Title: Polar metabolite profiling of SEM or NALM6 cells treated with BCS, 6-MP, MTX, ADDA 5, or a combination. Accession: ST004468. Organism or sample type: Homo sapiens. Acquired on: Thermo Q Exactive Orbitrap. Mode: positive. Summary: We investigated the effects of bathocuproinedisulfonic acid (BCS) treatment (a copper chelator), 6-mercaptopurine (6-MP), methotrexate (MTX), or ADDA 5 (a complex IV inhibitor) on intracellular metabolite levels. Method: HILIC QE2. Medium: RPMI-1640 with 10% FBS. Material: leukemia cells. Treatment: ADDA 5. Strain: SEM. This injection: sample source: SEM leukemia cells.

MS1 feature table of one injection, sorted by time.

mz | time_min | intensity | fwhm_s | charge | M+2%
86.060 | 0.75 | 3.1e5 | 24 | - | -
171.088 | 0.75 | 2.9e5 | 29 | - | -
186.087 | 0.75 | 2.2e5 | 14 | - | -
225.098 | 0.75 | 1.8e5 | 21 | - | -
250.130 | 0.75 | 1.6e5 | 21 | - | -
166.061 | 0.75 | 1.5e5 | 44 | - | -
211.083 | 0.75 | 1.5e5 | 18 | - | -
144.077 | 0.77 | 6.3e5 | 23 | - | -
100.112 | 0.77 | 4.7e5 | 27 | - | -
185.103 | 0.77 | 3.9e5 | 29 | - | -
127.050 | 0.77 | 2.5e5 | 21 | - | -
113.090 | 0.77 | 1.9e5 | 30 | - | -
180.113 | 0.77 | 1.5e5 | 50 | - | -
207.124 | 0.80 | 2.8e5 | 47 | - | -
199.083 | 0.80 | 2.0e5 | 17 | - | -
240.109 | 0.80 | 1.5e5 | 35 | - | -
231.135 | 0.85 | 6.2e5 | 38 | - | -
238.130 | 0.85 | 2.4e5 | 29 | - | -
263.125 | 0.85 | 1.7e5 | 71 | - | -
76.039 | 0.87 | 1.7e6 | 6 | - | -
119.082 | 0.87 | 1.5e6 | 6 | - | -
114.066 | 0.87 | 1.0e6 | 26 | - | -
158.092 | 0.87 | 9.9e5 | 23 | - | -
208.119 | 0.87 | 9.7e5 | 30 | - | -
109.076 | 0.87 | 9.1e5 | 26 | - | -
86.084 | 0.87 | 6.9e5 | 9 | - | -
141.077 | 0.87 | 5.9e5 | 24 | - | -
127.087 | 0.87 | 5.5e5 | 33 | - | -
206.140 | 0.87 | 5.1e5 | 20 | - | -
144.113 | 0.87 | 3.3e5 | 23 | - | -
143.101 | 0.87 | 3.3e5 | 12 | - | -
143.082 | 0.87 | 2.7e5 | 26 | - | -
222.099 | 0.87 | 2.7e5 | 54 | - | -
218.104 | 0.87 | 2.6e5 | 30 | - | -
236.114 | 0.87 | 2.3e5 | 24 | - | -
154.117 | 0.87 | 2.2e5 | 41 | - | -
205.120 | 0.87 | 2.0e5 | 48 | - | -
185.140 | 0.87 | 1.9e5 | 44 | - | -
245.114 | 0.87 | 1.9e5 | 38 | - | -
70.065 | 0.87 | 1.7e5 | 24 | - | -
